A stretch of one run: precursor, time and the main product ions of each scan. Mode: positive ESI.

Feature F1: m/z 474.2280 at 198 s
"147.045","1938" "237.115","679" "257.109","2695" "260.114","610" "263.049","10000" "264.053","2705" "281.061","687" "300.967","741" "328.098","579" "336.096","656" "353.061","1011" "355.068","635" "370.113","557" "375.138","571" "386.042","1078" "392.974","641" "399.140","1149" "403.141","2673" "403.165","990" "404.055","1484" "413.056","857" "417.161","612"

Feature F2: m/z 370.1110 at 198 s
"95.054","2849" "109.066","1997" "116.105","1376" "119.043","1349" "120.058","1974" "121.067","10000" "133.065","1892" "137.064","1536" "147.043","2920" "161.061","1633" "171.020","1576" "210.006","1409" "239.119","3271" "253.998","1869" "272.147","2173" "296.088","1554" "328.119","4897" "329.102","1470" "334.116","1814" "352.129","3154" "353.063","3628" "354.072","2189"

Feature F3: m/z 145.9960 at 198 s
"65.036","148" "89.032","177" "89.042","212" "91.055","3408" "92.058","381" "103.956","1085" "105.953","523" "106.073","374" "115.020","219" "115.049","360" "117.040","881" "119.049","10000" "120.049","134" "120.058","635" "120.089","184" "122.063","127" "127.053","500" "129.054","134" "131.073","226" "134.031","205" "144.052","141" "144.082","226"

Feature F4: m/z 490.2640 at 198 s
"147.047","3201" "152.074","839" "215.139","1978" "219.058","1554" "223.011","1565" "241.013","1367" "263.051","10000" "264.050","1626" "279.139","1620" "280.144","797" "348.997","1022" "395.079","849" "397.125","1637" "399.142","2646" "399.163","1098" "400.157","1155" "427.125","1361" "443.162","943" "445.160","1595" "451.153","4407" "457.664","1166" "473.175","2448"

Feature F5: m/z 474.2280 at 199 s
"116.105","801" "147.047","867" "193.040","853" "221.009","985" "225.038","959" "241.018","853" "263.051","10000" "264.056","1300" "313.142","979" "354.115","945" "357.090","1116" "392.966","939" "403.151","1497" "404.044","2323" "414.016","801" "430.057","933" "433.136","972" "436.047","959" "437.303","985" "449.270","880" "457.201","1090" "474.223","1210"

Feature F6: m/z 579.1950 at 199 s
"87.043","837" "89.061","529" "103.041","2150" "147.041","675" "167.080","734" "177.044","800" "177.056","463" "207.124","477" "256.107","866" "271.062","652" "283.059","1827" "283.094","851" "299.094","462" "313.075","1519" "314.078","529" "337.074","2156" "375.083","800" "415.103","3608" "433.112","10000" "434.108","3530" "460.128","602" "464.241","470"

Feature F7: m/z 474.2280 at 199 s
"121.065","6159" "134.055","4581" "136.077","8941" "151.072","4778" "177.059","7256" "192.070","5222" "217.136","8498" "251.101","4959" "259.036","4868" "262.051","5222" "296.037","5486" "314.049","6461" "316.140","5127" "379.103","10000" "396.158","5046" "433.108","6375" "434.064","6197" "435.130","5478" "442.105","5311" "457.091","4957" "459.113","7029" "474.231","5932"

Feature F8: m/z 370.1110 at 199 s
"95.050","5051" "107.052","3153" "121.067","10000" "123.083","4914" "161.057","7927" "171.020","5272" "208.000","3079" "218.122","4049" "235.114","4598" "267.002","6095" "282.028","3079" "296.036","3459" "296.073","7805" "308.101","4147" "308.119","3229" "312.111","3351" "327.074","3542" "327.128","3133" "351.071","3417" "352.103","5424" "355.071","6791" "356.083","3839"

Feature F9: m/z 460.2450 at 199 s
"95.048","2090" "121.064","1309" "123.044","766" "123.124","752" "133.066","1028" "161.061","911" "246.130","3809" "260.149","3402" "316.156","1268" "323.130","2627" "324.130","980" "338.125","2177" "338.146","1574" "340.159","1464" "344.155","1125" "356.146","4663" "357.148","737" "369.132","931" "427.168","719" "442.172","1071" "445.196","1736" "460.252","10000"

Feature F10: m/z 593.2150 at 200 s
"285.076","5488" "286.080","829" "287.082","123" "297.076","1698" "298.079","295" "327.085","1473" "328.089","281" "351.085","230" "352.089","127" "381.096","150" "393.097","121" "411.109","521" "412.109","161" "429.117","585" "430.124","116" "447.129","10000" "448.132","2416" "449.133","304" "475.122","215" "476.128","107" "489.134","115"

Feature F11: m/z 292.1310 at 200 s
"117.035","314" "119.147","349" "130.064","272" "136.063","10000" "137.065","938" "145.032","499" "152.056","162" "177.056","848" "199.089","196" "202.108","295" "208.942","247" "208.954","243" "235.018","162" "248.121","169" "249.043","182" "251.044","210" "253.025","168" "277.093","272" "277.132","164" "277.157","176" "278.098","161"

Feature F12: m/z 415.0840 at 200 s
"147.045","3333" "196.996","2732" "197.008","1997" "200.121","2090" "200.130","4758" "216.125","2617" "253.030","5356" "283.061","10000" "284.054","1410" "298.065","1581" "321.074","1598" "323.095","3452" "325.084","1638" "337.067","4519" "343.026","2362" "343.053","1805" "357.080","1504" "367.071","1580" "379.080","3025" "387.142","2006" "396.139","1428" "397.099","4385"

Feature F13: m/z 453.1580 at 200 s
"147.046","742" "162.057","999" "166.050","1172" "178.088","1172" "180.060","457" "180.074","879" "206.081","1732" "224.092","2883" "242.104","10000" "243.107","1012" "288.090","556" "425.168","543" "435.159","1679" "436.157","491" "439.181","376"

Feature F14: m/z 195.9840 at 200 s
"72.935","2357" "106.994","5153" "113.963","10000" "116.977","7914" "122.024","1586" "122.087","1168" "129.075","2065" "130.073","1384" "136.018","1440" "138.068","1293" "151.020","1429" "155.034","1168" "158.005","4867" "158.061","1315" "163.027","1815" "181.066","1735" "181.097","1409" "182.081","2704" "182.101","1606" "182.999","9468" "183.088","1781" "195.986","1127"

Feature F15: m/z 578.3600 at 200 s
"119.046","1660" "147.046","6631" "151.041","2328" "218.972","2085" "221.082","4053" "231.021","1753" "244.989","4197" "274.998","2717" "277.020","2241" "285.071","2644" "293.013","4338" "309.076","1582" "367.065","1982" "386.234","1810" "415.106","5566" "418.155","3994" "431.127","2124" "433.105","6885" "433.128","10000" "434.112","2385" "447.124","3850" "505.072","2443"

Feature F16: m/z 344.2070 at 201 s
"65.039","3290" "137.060","7009" "145.054","3384" "229.052","3290" "244.153","10000" "245.154","5959" "259.113","3434" "259.987","7009" "275.193","5959" "283.067","3188" "284.088","5818" "300.115","3290" "302.080","3419" "302.109","4114" "303.036","3106" "307.056","4252" "308.169","4387" "325.151","4337" "326.068","5745" "326.121","3252" "327.093","4921" "329.092","3625"

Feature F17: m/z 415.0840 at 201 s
"144.111","4133" "147.045","5957" "148.046","4291" "157.134","3644" "197.006","6469" "200.132","3244" "216.233","3111" "253.040","3217" "263.049","10000" "281.003","3201" "283.060","8892" "293.077","5863" "313.046","3734" "321.081","4133" "323.098","3189" "343.040","4224" "358.098","4037" "369.059","4027" "373.032","4133" "373.109","4697" "381.107","4878" "397.168","7848"

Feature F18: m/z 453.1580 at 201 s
"102.090","427" "147.046","1031" "162.056","1024" "166.049","1827" "178.085","886" "180.065","1412" "206.082","1584" "218.972","395" "224.092","2638" "242.103","10000" "243.105","1273" "288.088","451" "425.175","763" "435.161","1911" "439.185","497"

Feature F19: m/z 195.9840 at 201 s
"72.938","1636" "72.988","734" "103.056","400" "106.992","2322" "113.965","2957" "114.949","417" "116.976","4297" "116.983","1436" "127.009","713" "134.035","496" "140.051","583" "141.067","478" "147.021","443" "157.097","405" "158.001","901" "158.056","1403" "165.994","1592" "168.081","557" "170.074","661" "171.091","557" "183.000","10000" "184.004","556"

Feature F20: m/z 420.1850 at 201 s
"121.063","10000" "123.047","3262" "133.069","3218" "136.067","2710" "137.053","2529" "147.043","2395" "151.077","2106" "162.058","2448" "179.075","2406" "214.046","1947" "274.028","2211" "290.140","4333" "298.143","4761" "316.154","6025" "317.167","1990" "318.068","2744" "382.055","2236" "384.183","2236" "386.155","2379" "402.140","2029" "403.127","1947" "403.195","4370"

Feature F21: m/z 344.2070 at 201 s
"137.060","5688" "147.048","2654" "151.041","6348" "151.075","3884" "159.068","4307" "176.069","2439" "181.056","2532" "200.096","1620" "206.008","1737" "216.122","10000" "217.990","2439" "221.988","1970" "265.053","2615" "268.057","1825" "277.068","1687" "286.097","1740" "302.049","3083" "305.016","2856" "305.051","1688" "309.188","3113" "325.071","1931" "326.097","1835"

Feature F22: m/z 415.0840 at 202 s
"119.051","1307" "136.062","7324" "147.043","5366" "148.052","1276" "167.067","1969" "184.177","1134" "263.051","1119" "268.081","1057" "279.087","10000" "280.082","1862" "301.051","1339" "309.062","1576" "321.074","1125" "322.090","1350" "336.197","1213" "341.092","1075" "341.963","1403" "358.129","1780" "387.144","2417" "399.135","1242" "401.149","1245" "401.234","1307"

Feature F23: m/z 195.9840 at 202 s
"71.943","1678" "72.938","1809" "72.989","1328" "88.986","1395" "106.993","6887" "113.964","5559" "116.977","10000" "137.021","1352" "155.027","4235" "156.050","1024" "157.013","2681" "157.040","2092" "158.004","7080" "158.058","3815" "159.039","1133" "165.061","1241" "165.079","1221" "170.058","1373" "171.091","1101" "178.056","1511" "182.999","6999" "184.003","1046"

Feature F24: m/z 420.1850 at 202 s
"103.998","5708" "121.066","7441" "137.060","4126" "161.056","4417" "195.022","3625" "233.126","4541" "298.140","4263" "316.155","5659" "328.110","6831" "345.127","5000" "377.073","4651" "378.078","9785" "379.081","5918" "380.077","4189" "382.026","6123" "384.179","3667" "386.149","9512" "386.165","7271" "387.156","10000" "402.185","3792" "403.193","3872" "405.148","3691"

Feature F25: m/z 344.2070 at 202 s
"113.010","988" "124.116","867" "137.056","1312" "181.051","1731" "216.121","10000" "220.006","925" "221.989","1653" "256.108","1420" "262.954","1120" "287.106","1194" "289.192","975" "299.116","975" "303.048","952" "305.085","1216" "306.036","896" "307.072","842" "311.093","975" "313.121","975" "315.053","1914" "326.162","1594" "326.190","1293" "330.097","913"

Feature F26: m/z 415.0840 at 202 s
"147.045","6206" "196.009","3145" "213.066","2927" "255.040","5122" "272.000","1761" "278.072","1599" "279.087","10000" "280.090","5098" "285.092","1691" "293.068","1709" "293.085","2325" "306.007","1572" "326.185","1653" "353.055","1711" "356.133","2074" "369.089","1572" "373.018","2549" "374.102","2277" "379.186","2385" "387.144","2981" "399.160","4258" "400.056","2494"

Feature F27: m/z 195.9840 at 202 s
"72.939","1174" "106.992","5228" "113.964","8077" "116.978","10000" "139.038","1197" "145.051","1349" "150.004","3066" "153.011","1176" "155.026","2771" "156.018","1133" "157.006","1638" "157.039","2057" "158.002","5068" "158.051","1358" "169.070","2934" "171.089","1362" "177.999","3546" "179.059","1302" "181.016","1323" "181.059","1511" "182.989","1962" "184.056","1385"

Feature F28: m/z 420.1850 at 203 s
"147.047","1897" "207.066","9116" "262.025","3511" "308.073","2434" "316.153","1925" "318.035","2632" "320.667","3652" "335.034","3225" "347.140","2773" "360.190","1925" "361.128","2817" "378.073","1945" "378.099","2598" "380.079","2981" "381.119","2605" "385.089","5435" "386.157","10000" "402.181","2229" "404.113","3228" "404.180","4966" "405.114","5347" "406.127","1920"

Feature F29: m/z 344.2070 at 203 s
"119.050","3265" "136.065","3658" "151.075","6240" "152.078","2503" "173.065","4098" "216.122","10000" "229.129","2684" "259.053","2539" "261.031","5294" "265.022","2350" "273.103","2915" "283.099","4061" "285.054","2830" "289.096","2394" "299.092","2901" "305.028","5140" "305.074","2739" "306.157","5731" "325.069","2753" "326.159","2720" "327.090","2985" "329.110","4969"

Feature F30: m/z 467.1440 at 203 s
"117.034","671" "145.029","5249" "149.060","417" "177.056","10000" "178.059","1022" "199.059","394" "217.069","506" "225.070","650" "251.093","1533" "255.083","1387" "273.088","1100" "342.065","540" "357.094","823" "375.104","3960" "376.093","491" "409.194","997" "427.062","2927" "428.070","425" "449.140","7432" "450.143","1711" "451.137","435" "467.143","507"

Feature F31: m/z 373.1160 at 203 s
"199.054","195" "217.066","592" "291.120","334" "293.134","665" "294.125","332" "295.105","351" "309.128","1025" "310.132","298" "311.143","2705" "312.144","359" "314.148","169" "316.154","179" "327.138","1592" "328.141","377" "335.148","184" "337.123","1450" "342.065","210" "346.182","402" "354.145","300" "355.133","10000" "356.140","1635" "357.137","319"

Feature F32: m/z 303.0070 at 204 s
"136.064","1802" "164.982","1697" "165.976","1632" "185.077","1502" "200.164","1578" "216.949","1545" "219.960","2298" "219.984","1735" "220.027","1978" "222.010","2349" "223.038","1502" "224.012","4193" "242.952","1806" "245.158","1689" "246.189","1762" "264.056","10000" "265.037","1674" "265.099","4113" "288.085","1777" "288.127","2171" "288.190","2415" "289.106","1610"

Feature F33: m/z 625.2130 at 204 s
"157.103","113" "167.031","248" "177.054","189" "203.049","115" "217.054","184" "287.077","590" "301.032","161" "301.070","1414" "302.082","195" "330.146","144" "361.090","1842" "362.095","544" "379.100","10000" "380.107","1471" "381.108","213" "417.161","116" "418.127","132" "421.107","210" "436.121","208" "439.197","112" "461.119","176" "566.072","226"

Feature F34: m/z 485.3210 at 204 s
"150.134","1456" "177.059","1573" "184.169","4932" "195.053","1074" "196.133","4929" "264.053","1732" "282.103","1179" "292.115","1423" "328.177","10000" "372.030","1186" "399.150","4109" "400.145","1396" "400.163","1271" "438.145","1223" "439.151","989" "440.133","1137" "443.171","1892" "444.093","1047" "444.180","1581" "445.153","6680" "470.142","1508" "485.317","2399"

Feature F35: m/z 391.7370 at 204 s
"102.095","186" "223.015","212" "249.054","227" "260.152","379" "263.048","374" "265.061","256" "265.082","194" "267.078","5396" "268.084","666" "298.160","225" "309.058","344" "309.079","240" "310.072","256" "311.069","10000" "312.073","1583" "327.083","236" "329.090","240" "331.126","176" "336.047","205" "351.173","305" "353.071","186" "359.107","186"

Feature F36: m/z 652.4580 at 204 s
"87.046","1261" "133.085","2279" "147.047","2827" "177.057","1383" "249.994","1505" "331.082","1383" "349.091","1302" "372.049","1383" "394.040","1608" "399.159","1465" "409.105","2300" "415.049","1566" "431.167","3804" "442.038","3306" "442.056","1676" "443.032","1486" "443.176","2705" "444.175","1302" "445.157","10000" "446.159","2258" "492.189","3052" "531.177","2522"

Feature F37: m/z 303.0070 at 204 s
"121.060","3842" "136.040","3788" "147.043","3263" "177.054","3474" "178.940","4210" "179.991","10000" "197.968","4104" "203.016","4629" "212.992","8523" "214.000","3875" "256.009","5208" "257.015","4210" "262.076","3631" "264.025","3755" "264.051","7890" "266.038","4030" "275.043","3682" "275.115","5883" "279.054","3314" "285.039","4550" "288.091","8909" "288.193","5317"

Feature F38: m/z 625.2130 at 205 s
"147.080","1034" "177.054","829" "182.974","991" "224.948","740" "249.075","786" "301.071","10000" "301.988","743" "302.076","1788" "303.053","890" "327.029","775" "361.084","1311" "361.098","2456" "362.095","862" "371.768","1131" "379.068","960" "379.102","7030" "380.106","1023" "380.201","797" "417.163","1357" "417.217","1702" "421.106","2737" "610.286","1292"

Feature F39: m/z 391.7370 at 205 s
"124.119","2274" "201.974","2483" "210.099","2204" "233.007","5565" "245.093","2309" "267.081","5932" "267.120","2274" "284.094","3814" "300.104","4604" "311.070","7295" "312.076","3043" "333.195","2553" "336.060","5512" "351.169","2800" "352.103","3043" "353.065","5594" "354.067","10000" "375.101","2638" "375.150","2599" "377.958","5087" "383.776","5246" "390.119","2710"

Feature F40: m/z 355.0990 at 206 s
"86.099","971" "91.049","605" "137.059","1009" "147.046","1306" "161.059","751" "201.055","10000" "202.059","807" "237.098","1255" "254.869","927" "255.864","498" "277.085","1218" "290.065","789" "293.081","819" "294.071","663" "296.086","618" "305.078","3208" "306.083","1167" "307.093","1054" "308.101","630" "314.106","659" "322.083","593" "337.109","997"

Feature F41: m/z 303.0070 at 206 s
"138.053","4090" "149.959","5527" "177.071","3981" "178.027","3812" "196.099","3981" "217.966","7132" "218.996","4744" "227.073","3925" "229.099","10000" "250.973","4090" "256.014","3812" "262.103","7681" "262.982","3812" "265.079","5527" "278.235","4642" "280.106","7294" "284.080","3812" "286.114","5835" "287.115","4317" "288.086","6964" "289.084","4863" "290.063","5193"

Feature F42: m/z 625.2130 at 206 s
"175.043","409" "199.079","382" "272.101","348" "284.123","491" "301.072","676" "307.046","382" "317.064","1262" "318.074","471" "331.076","382" "372.031","416" "373.035","539" "403.100","1679" "421.112","10000" "422.108","1504" "422.124","917" "423.118","653" "465.215","362" "509.148","416" "519.039","421" "533.139","390" "550.077","362" "590.161","389"

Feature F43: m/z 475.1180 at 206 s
"136.064","4146" "137.059","2648" "140.018","3089" "140.072","2774" "176.071","2826" "177.051","3609" "225.013","2931" "239.002","10000" "270.098","2931" "319.014","3508" "356.046","3297" "356.133","2737" "357.151","3035" "393.150","3665" "415.057","5183" "431.101","3139" "433.044","2635" "435.165","2670" "460.140","3064" "460.165","4978" "461.107","2826" "475.121","6476"

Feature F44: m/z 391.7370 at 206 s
"102.092","673" "117.006","656" "161.062","560" "190.093","726" "198.151","1172" "281.097","551" "291.155","4224" "309.163","10000" "310.171","3154" "311.067","1207" "311.170","699" "327.175","2142" "331.136","798" "345.089","569" "347.138","542" "350.199","536" "351.012","1198" "352.076","595" "353.125","575" "374.097","664" "375.135","1127" "390.120","665"

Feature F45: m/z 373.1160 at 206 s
"105.075","2573" "121.067","2632" "123.113","3728" "124.074","4233" "127.991","4805" "184.011","2705" "184.025","2422" "193.136","2935" "197.028","10000" "201.068","2400" "214.025","4519" "216.041","2371" "216.079","3335" "270.060","2468" "309.169","3979" "313.114","3167" "327.176","4153" "328.181","4829" "335.137","5820" "335.191","3374" "336.067","2317" "354.095","2317"

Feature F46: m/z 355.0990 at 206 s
"137.057","2905" "161.061","4436" "199.175","1890" "201.057","4885" "216.123","1982" "232.062","2974" "295.098","3315" "305.074","4011" "309.162","1980" "311.139","2281" "313.014","2029" "313.111","3193" "314.046","2114" "316.118","2266" "316.146","2214" "318.121","2556" "320.184","2173" "321.024","1775" "337.159","7793" "338.130","1798" "338.190","10000" "339.076","3206"

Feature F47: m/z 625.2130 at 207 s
"145.026","768" "177.059","1496" "181.042","941" "271.996","2038" "283.096","1147" "287.070","1962" "361.094","4469" "379.103","10000" "380.103","2897" "421.089","1252" "421.113","5629" "422.151","1232" "444.077","873" "455.048","1541" "467.157","1124" "475.111","805" "486.182","1986" "508.235","1045" "579.181","987" "582.094","833" "608.281","907" "610.188","1010"

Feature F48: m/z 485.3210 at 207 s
"252.063","1649" "265.314","1061" "327.081","1636" "328.053","1144" "332.059","1334" "343.085","1022" "399.047","1863" "415.097","1741" "425.163","1038" "429.179","1090" "439.088","2231" "443.151","1111" "443.171","2037" "452.142","1019" "453.147","1033" "467.133","1115" "467.169","3491" "468.175","2654" "469.105","10000" "470.105","990" "470.132","1233" "470.158","2715"

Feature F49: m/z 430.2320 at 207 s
"81.071","129" "84.082","245" "99.045","305" "102.093","407" "115.040","490" "123.118","769" "159.067","2170" "160.070","154" "176.093","199" "216.124","10000" "216.247","197" "217.127","982" "218.129","116" "242.139","445" "298.202","238"

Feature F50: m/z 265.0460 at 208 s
"167.058","1312" "169.076","707" "178.048","631" "204.954","690" "206.085","1909" "206.152","671" "207.091","1078" "207.102","805" "211.087","1931" "221.105","719" "223.089","10000" "224.088","1582" "233.062","646" "235.074","1360" "236.082","693" "237.098","659" "247.085","1282" "248.037","821" "249.050","744" "249.101","7520" "250.063","1056" "250.099","990"

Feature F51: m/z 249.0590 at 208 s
"162.999","5022" "163.993","912" "167.054","953" "167.067","879" "171.080","885" "181.013","876" "192.078","1148" "193.102","710" "206.987","10000" "207.028","889" "207.992","2616" "208.040","952" "209.036","800" "212.040","1290" "216.028","719" "218.010","956" "220.071","2158" "225.004","894" "232.136","829" "234.153","691" "235.089","765" "249.059","3641"

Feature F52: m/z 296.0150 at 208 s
"132.043","1578" "161.061","2593" "162.059","2827" "177.046","1224" "179.006","1903" "192.075","1885" "207.012","2229" "208.100","1326" "211.069","2625" "218.079","1185" "226.090","1725" "233.033","1274" "236.097","1541" "237.090","2595" "250.053","5791" "255.118","1373" "265.087","10000" "266.090","2054" "267.111","2844" "279.111","1636" "280.132","2261" "281.181","1384"

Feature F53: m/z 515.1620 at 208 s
"81.035","3233" "109.031","10000" "137.058","3280" "151.037","3617" "151.075","5803" "163.071","3089" "175.086","4105" "177.051","6080" "243.063","3310" "272.105","7223" "273.115","6256" "299.092","3918" "323.073","3570" "324.094","7024" "353.098","4326" "379.082","5124" "397.089","3542" "409.093","4558" "451.104","4898" "463.109","4633" "479.149","3145" "499.131","5491"

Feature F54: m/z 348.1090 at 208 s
"147.034","5142" "178.119","5142" "213.021","7078" "214.095","5395" "263.044","5102" "263.077","8552" "264.019","10000" "264.935","6030" "267.064","4978" "307.144","8006" "308.066","5284" "313.153","5440" "316.118","5284" "319.066","6044" "329.089","6319" "330.138","9645" "332.193","5817" "333.043","4871" "333.129","5879" "334.259","4782" "336.071","6177" "348.111","7873"

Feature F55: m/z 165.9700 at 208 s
"83.930","2239" "96.961","4137" "115.057","2344" "120.047","1562" "121.011","1667" "122.069","3978" "124.958","4166" "127.049","10000" "127.966","1459" "128.958","3959" "137.036","1676" "137.062","2761" "138.965","1667" "139.095","2291" "141.058","1520" "141.070","1258" "147.018","1718" "150.013","1511" "150.049","1771" "151.009","1667" "152.048","1809" "154.077","2491"

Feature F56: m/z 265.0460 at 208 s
"136.065","237" "167.014","223" "167.060","1681" "169.076","685" "185.064","226" "205.059","200" "206.046","259" "206.082","257" "206.091","439" "207.094","1039" "207.998","861" "211.088","1947" "223.022","511" "223.088","10000" "224.091","1307" "225.072","469" "235.078","314" "238.102","279" "247.083","237" "249.105","5571" "250.071","228" "250.099","546"

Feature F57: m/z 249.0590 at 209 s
"102.089","657" "121.066","950" "124.113","715" "145.066","668" "160.995","637" "162.997","6074" "163.037","621" "163.998","1074" "167.067","736" "174.071","679" "178.993","830" "195.057","767" "206.987","10000" "207.085","584" "207.994","3052" "213.068","580" "217.051","934" "231.082","874" "232.137","834" "234.113","661" "234.148","2927" "249.059","893"

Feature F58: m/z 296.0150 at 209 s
"95.051","685" "103.053","986" "105.071","2866" "121.065","5137" "133.067","2192" "135.083","2150" "136.075","545" "160.904","638" "161.060","10000" "162.063","1534" "164.074","576" "178.087","1323" "234.062","582" "250.057","564" "254.101","1064" "255.080","1332" "255.116","542" "263.078","847" "265.087","2644" "266.086","1117" "267.103","1466" "270.142","605"

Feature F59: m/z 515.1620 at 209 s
"81.032","4848" "109.028","6161" "147.046","4226" "151.046","5966" "177.056","7518" "197.099","5839" "218.077","5156" "242.096","4164" "306.094","7207" "323.075","5843" "323.215","5221" "324.102","4779" "358.120","4287" "367.145","6498" "397.061","7022" "407.039","4164" "412.068","7540" "417.092","5655" "472.173","6711" "473.135","10000" "475.274","7145" "500.233","5593"

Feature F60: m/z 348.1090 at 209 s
"121.069","3963" "136.061","6169" "136.073","3349" "153.971","5415" "221.010","3292" "261.054","4130" "281.128","5750" "288.087","4409" "289.037","3627" "292.083","5868" "301.088","5193" "305.082","3906" "305.126","3627" "307.113","3625" "309.021","4128" "309.043","8835" "323.098","5469" "330.095","3910" "332.062","5914" "333.132","4396" "333.164","10000" "334.251","8039"

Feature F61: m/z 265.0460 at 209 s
"167.063","717" "179.007","788" "179.029","647" "187.047","756" "203.053","822" "206.079","591" "206.987","1356" "207.994","1300" "211.087","3924" "223.022","1093" "223.036","508" "223.052","515" "223.088","10000" "224.093","567" "225.068","632" "237.104","552" "237.156","512" "238.143","654" "247.083","1419" "247.095","899" "249.106","4683" "251.071","1332"

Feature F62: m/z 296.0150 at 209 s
"103.056","580" "105.069","1750" "117.068","899" "121.068","2986" "133.065","1709" "135.082","1423" "161.060","10000" "162.062","588" "178.087","762" "190.026","986" "215.997","466" "216.978","887" "235.068","461" "235.095","562" "247.081","481" "253.111","451" "256.097","546" "256.260","734" "265.084","1978" "265.097","645" "270.155","643" "281.127","922"

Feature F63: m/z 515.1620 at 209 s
"109.030","7900" "120.079","2729" "137.059","4143" "142.122","3118" "177.063","3247" "201.059","2947" "266.092","4912" "297.048","3589" "300.033","3801" "310.032","3674" "311.058","2563" "322.103","2947" "323.099","9043" "324.097","10000" "324.136","2561" "325.079","3687" "341.105","5439" "351.048","3545" "355.119","3789" "432.121","9297" "433.120","2766" "515.160","7725"

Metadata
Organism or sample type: Lecanicillium psalliotae
Acquired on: Xevo TQ MS
Study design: Pure cultures of the hyperparasitic fungus Lecanicillium psalliotae were grown on different solid substrates (oats, brown rice, white rice, coffee) to compare their metabolite profiles. Runs include blanks and a pooled QC.
Run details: strain: H35; medium: oats
Project: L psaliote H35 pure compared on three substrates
